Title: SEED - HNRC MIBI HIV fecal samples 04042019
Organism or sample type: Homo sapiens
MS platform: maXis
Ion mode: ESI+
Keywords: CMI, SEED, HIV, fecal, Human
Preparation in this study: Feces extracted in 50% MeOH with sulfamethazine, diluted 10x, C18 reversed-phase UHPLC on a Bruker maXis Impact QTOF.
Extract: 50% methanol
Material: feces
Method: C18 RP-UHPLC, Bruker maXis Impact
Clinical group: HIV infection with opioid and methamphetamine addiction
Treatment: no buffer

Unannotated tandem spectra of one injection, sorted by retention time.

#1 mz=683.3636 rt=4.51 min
126.0924 <6>; 168.1031 <4>; 192.1024 <6>; 194.1183 <37>; 204.1021 <20>; 220.0959 <10>; 248.0912 <4>; 266.1026 <100>; 267.1056 <16>; 293.1872 <6>; 303.1707 <43>; 304.1741 <7>; 319.2021 <20>; 320.2034 <4>; 329.1851 <5>; 391.1858 <14>; 392.1897 <4>; 595.3478 <5>

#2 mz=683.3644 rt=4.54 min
126.0914 <8>; 168.1022 <5>; 180.1029 <12>; 192.1021 <14>; 194.1171 <35>; 195.1220 <6>; 204.1013 <15>; 220.0972 <12>; 248.0936 <5>; 266.1027 <100>; 267.1051 <17>; 293.1837 <7>; 303.1713 <41>; 304.1730 <7>; 319.2029 <25>; 329.1866 <5>; 391.1862 <19>; 595.3459 <6>

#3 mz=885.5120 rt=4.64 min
180.1027 <8>; 343.1661 <21>; 344.1702 <4>; 456.2477 <7>; 466.2374 <5>; 468.2494 <41>; 469.2530 <14>; 581.3339 <6>; 582.3359 <3>; 591.3188 <6>; 593.3338 <48>; 594.3372 <17>; 595.3381 <4>; 758.4095 <3>; 760.4286 <26>; 761.4331 <10>; 883.4933 <17>; 885.5114 <100>

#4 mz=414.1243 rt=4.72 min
126.0927 <1>; 133.1034 <2>; 145.1023 <2>; 147.1178 <2>; 149.1349 <2>; 159.1146 <2>; 171.1203 <2>; 173.1323 <2>; 197.1323 <2>; 269.0784 <2>; 271.0695 <100>; 272.0728 <17>; 273.0714 <2>; 275.2016 <1>; 289.0799 <15>; 290.0840 <5>; 396.3103 <2>; 414.1207 <2>

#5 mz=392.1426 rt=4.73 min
81.0696 <2>; 91.0564 <2>; 99.0785 <2>; 145.0999 <5>; 147.1146 <2>; 149.0256 <2>; 157.1018 <3>; 159.1159 <2>; 166.0854 <3>; 177.0286 <3>; 185.1213 <3>; 212.1558 <2>; 249.0871 <100>; 250.0905 <16>; 267.0983 <20>; 268.1015 <3>; 307.2426 <2>; 390.2750 <3>

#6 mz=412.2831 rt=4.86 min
95.0850 <6>; 119.0874 <5>; 121.1014 <10>; 133.1014 <9>; 143.0889 <5>; 145.1022 <10>; 147.1177 <7>; 151.1104 <7>; 154.1237 <6>; 161.0970 <5>; 185.1304 <5>; 187.1483 <9>; 223.1449 <5>; 230.1218 <5>; 242.1210 <5>; 271.0701 <5>; 285.1819 <5>; 412.2816 <100>

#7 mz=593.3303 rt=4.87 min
180.1033 <12>; 250.1021 <16>; 266.0975 <22>; 292.1513 <23>; 301.1548 <19>; 308.1469 <18>; 380.1669 <12>; 422.2129 <13>; 440.2232 <83>; 441.2289 <24>; 456.2177 <100>; 457.2205 <27>; 466.2069 <21>; 470.2651 <20>; 482.1979 <23>; 488.1852 <19>; 535.2388 <19>; 593.3356 <18>

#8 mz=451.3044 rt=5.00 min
93.0694 <68>; 95.0870 <67>; 107.0871 <61>; 119.0850 <78>; 121.1003 <60>; 133.1031 <67>; 135.1191 <71>; 145.1029 <75>; 147.1155 <85>; 159.1179 <100>; 161.1326 <57>; 173.1319 <60>; 183.1164 <73>; 193.1228 <71>; 269.1662 <89>; 407.2913 <89>; 413.3046 <96>; 448.3363 <61>

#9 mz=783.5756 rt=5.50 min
145.1017 <3>; 215.1801 <3>; 245.1544 <2>; 309.2587 <53>; 310.2621 <13>; 319.2429 <3>; 327.2690 <3>; 337.2536 <20>; 338.2565 <5>; 355.2641 <81>; 356.2673 <22>; 357.2724 <3>; 373.2744 <100>; 374.2779 <27>; 375.2809 <4>; 391.2847 <42>; 392.2882 <12>; 393.2906 <2>

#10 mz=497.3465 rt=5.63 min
95.0857 <85>; 107.0847 <72>; 109.1022 <68>; 119.0865 <57>; 121.1019 <87>; 135.0793 <75>; 135.1173 <62>; 147.1170 <80>; 159.1190 <100>; 161.1341 <84>; 163.1477 <69>; 173.1324 <78>; 175.1482 <56>; 185.1337 <59>; 187.1496 <67>; 199.1493 <54>; 203.1416 <62>; 495.3263 <70>

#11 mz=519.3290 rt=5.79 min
261.1471 <8>; 263.1604 <5>; 277.1362 <5>; 279.1545 <9>; 281.1786 <5>; 413.2354 <17>; 431.2463 <52>; 432.2518 <13>; 433.2526 <5>; 449.2584 <47>; 450.2591 <9>; 467.2701 <14>; 487.3734 <7>; 501.3225 <5>; 516.3777 <4>; 517.3141 <69>; 517.3862 <65>; 519.3290 <100>

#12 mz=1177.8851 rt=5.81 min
339.2689 <6>; 340.2732 <1>; 355.2643 <1>; 357.2794 <100>; 358.2827 <26>; 359.2858 <3>; 373.2737 <2>; 375.2898 <18>; 376.2931 <5>; 393.2997 <2>; 767.5809 <3>; 768.5845 <1>; 783.5754 <1>; 785.5913 <13>; 786.5954 <7>; 787.5977 <2>
